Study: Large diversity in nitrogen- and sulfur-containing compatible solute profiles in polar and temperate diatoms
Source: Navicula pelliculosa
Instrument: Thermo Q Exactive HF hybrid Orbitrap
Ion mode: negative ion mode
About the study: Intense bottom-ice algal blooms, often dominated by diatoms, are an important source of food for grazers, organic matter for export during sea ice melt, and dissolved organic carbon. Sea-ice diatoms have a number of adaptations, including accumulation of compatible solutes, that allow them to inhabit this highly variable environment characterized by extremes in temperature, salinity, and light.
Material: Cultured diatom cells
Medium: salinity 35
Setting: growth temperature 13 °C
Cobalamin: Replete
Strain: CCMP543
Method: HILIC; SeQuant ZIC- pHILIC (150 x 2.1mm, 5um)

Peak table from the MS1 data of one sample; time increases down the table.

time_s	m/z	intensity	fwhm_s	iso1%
744	137.035	1.5e5	12	-
744	238.949	1.3e5	43	-
744	136.939	9.7e4	7	-
746	96.056	1.2e5	11	-
746	190.974	1.2e5	12	-
747	117.018	1.1e5	23	-
747	172.062	9.2e4	14	-
748	110.035	3.3e5	5	-
748	107.024	3.1e5	16	-
748	124.051	2.7e5	20	-
748	149.046	2.0e5	22	-
749	89.023	1.4e5	29	-
750	261.073	5.5e5	11	-
750	61.017	3.7e5	16	-
750	283.043	3.1e5	10	-
751	61.027	3.2e5	21	-
751	80.916	1.8e5	9	-
751	143.107	9.4e4	5	-
752	114.935	2.1e5	16	-
753	100.985	2.2e5	110	-
753	134.960	1.3e5	6	-
754	118.040	5.3e5	7	-
754	133.051	3.4e5	7	-
754	144.056	2.5e5	7	-
755	105.045	5.4e5	4	-
755	134.035	5.1e5	6	-
755	148.051	4.9e5	4	-
755	171.067	4.7e5	4	-
755	157.051	4.6e5	6	-
755	159.067	4.6e5	4	-
755	107.043	4.1e5	7	-
755	175.062	3.3e5	9	-
755	147.067	3.3e5	7	-
755	173.046	2.5e5	7	-
755	93.008	2.2e5	7	-
755	198.078	2.1e5	22	-
755	183.067	1.4e5	9	-
756	60.958	2.0e5	20	-
756	339.905	1.4e5	37	-
756	346.056	1.2e5	13	-
757	206.952	1.3e5	10	-
758	172.976	1.9e5	55	-
759	227.451	2.1e5	46	-
759	148.961	2.0e5	67	-
760	60.869	5.0e5	7	-
760	60.979	2.9e5	18	-
760	114.935	1.6e5	13	-
761	140.965	3.0e5	10	-
761	71.013	1.5e5	23	-
762	125.035	1.6e5	6	-
762	60.974	1.4e5	16	-
762	115.039	1.3e5	35	-
762	132.983	3.7e5	61	-
762	261.060	1.3e5	10	-
762	188.954	1.2e5	10	-
763	82.029	6.1e5	8	-
763	98.024	4.4e5	196	-
763	65.997	3.6e5	7	-
763	86.024	3.4e5	9	-
763	95.024	3.0e5	10	-
763	74.024	2.3e5	46	-
763	134.071	1.2e5	5	-
763	100.039	1.1e5	7	-
764	131.035	6.0e5	7	-
764	148.051	5.9e5	5	-
764	171.067	5.8e5	7	-
764	157.051	5.4e5	8	-
764	134.035	5.2e5	8	-
764	82.040	5.0e5	7	-
764	136.051	5.0e5	10	-
764	163.062	4.8e5	7	-
764	122.035	4.5e5	4	-
764	150.066	4.3e5	8	-
764	123.055	4.2e5	5	-
764	81.045	4.1e5	7	-
764	107.024	4.0e5	10	-
764	133.051	3.7e5	12	-
764	175.062	3.7e5	6	-
764	111.055	3.7e5	7	-
764	162.067	3.5e5	8	-
764	186.078	3.4e5	15	-
764	110.035	3.3e5	12	-
764	124.051	3.3e5	9	-
764	108.019	3.2e5	8	-
764	97.040	3.0e5	13	-
764	189.078	2.9e5	8	-
764	96.008	2.6e5	5	-
764	177.078	2.6e5	10	-
764	138.066	2.6e5	12	-
764	111.019	2.5e5	4	-
764	121.040	2.4e5	7	-
764	146.071	2.2e5	12	-
764	213.074	2.2e5	10	-
764	137.035	1.8e5	14	-
764	184.062	1.7e5	6	-
764	150.030	1.7e5	8	-
764	72.992	1.5e5	6	-
764	112.998	1.4e5	24	-
764	94.029	1.2e5	15	-
764	72.008	1.2e5	9	-
765	159.067	5.5e5	9	-
765	90.009	3.7e5	9	-
765	144.056	3.1e5	11	-
765	160.051	2.8e5	11	-
765	173.083	2.4e5	9	-
765	116.024	2.2e5	10	-
765	213.088	1.8e5	15	-
765	173.046	1.7e5	10	-
765	80.011	9.4e4	8	-
766	61.027	2.8e5	20	-
767	171.991	2.8e5	12	-
768	134.981	1.2e5	10	-
770	156.942	1.9e5	68	-
771	227.454	1.9e5	8	-
771	175.035	1.2e5	5	-
772	61.004	4.4e5	7	-
772	87.019	1.6e5	23	-
773	75.993	2.5e5	81	-
773	415.146	1.8e5	12	-
773	84.008	1.8e5	32	-
773	117.928	1.2e5	4	-
774	565.049	1.6e5	10	-
774	60.974	1.5e5	16	-
774	91.021	1.4e5	19	-
774	117.018	9.0e4	9	-
776	130.040	6.3e5	4	-
776	171.067	6.1e5	4	-
776	122.035	5.8e5	5	-
776	157.051	5.5e5	4	-
776	159.067	4.9e5	5	-
777	194.905	3.3e5	10	-
777	115.075	1.2e5	26	-
778	72.008	1.2e5	6	-
779	302.147	2.7e5	15	-
779	60.957	2.6e5	11	-
779	176.932	2.0e5	13	-
780	64.000	1.7e5	9	-
780	101.023	1.4e5	8	-
781	60.869	5.9e5	41	-
781	61.017	5.6e5	15	-
781	665.216	1.3e5	4	-
782	112.039	1.1e5	9	-
783	330.842	1.3e5	8	-
784	214.080	2.6e5	45	-
784	336.859	1.5e5	7	-
784	434.814	1.3e5	9	-
785	61.003	5.5e5	10	-
785	97.963	1.4e5	10	-
786	61.027	3.3e5	17	-
786	60.957	3.2e5	18	-
786	149.008	2.0e5	19	-
787	273.157	2.4e5	12	-
787	198.078	1.7e5	7	-
787	144.056	1.6e5	11	-
787	61.009	1.5e5	18	-
788	60.978	2.3e5	11	-
789	65.013	6.3e5	9	-
789	136.051	5.7e5	10	-
789	68.013	5.7e5	10	-
789	82.029	5.0e5	8	-
789	148.051	4.9e5	8	-
789	134.035	3.9e5	10	-
789	111.055	2.9e5	8	-
789	110.035	2.8e5	11	-
789	138.066	2.6e5	8	-
789	147.067	2.5e5	13	-
789	99.019	1.9e5	14	-
789	114.019	1.7e5	14	-
789	90.009	1.6e5	12	-
789	189.078	1.5e5	15	-
789	112.998	1.5e5	4	-
790	122.035	3.4e5	12	-
790	137.035	1.1e5	10	-
790	237.125	1.1e5	7	-
790	183.067	1.1e5	7	-
791	92.024	5.6e5	9	-
791	82.040	4.4e5	8	-
791	107.043	3.5e5	10	-
791	191.019	1.7e5	17	-
791	142.972	1.2e5	7	-
792	121.051	5.2e5	10	-
792	131.035	4.5e5	16	-
792	163.062	4.4e5	11	-
792	150.066	3.6e5	20	-
792	107.024	3.0e5	8	-
792	65.997	2.9e5	11	-
792	162.067	2.4e5	15	-
792	172.062	1.8e5	7	-
792	134.071	1.4e5	7	-
792	323.133	1.3e5	10	-
792	216.089	1.1e5	7	-
793	138.970	3.6e5	18	-
793	60.973	2.0e5	14	-
794	213.074	2.2e5	7	-
795	61.027	2.4e5	8	-
795	123.901	1.2e5	8	-
796	75.993	1.7e5	13	-
797	61.036	3.6e5	13	-
797	323.145	1.5e5	4	-
798	60.947	4.2e5	40	-
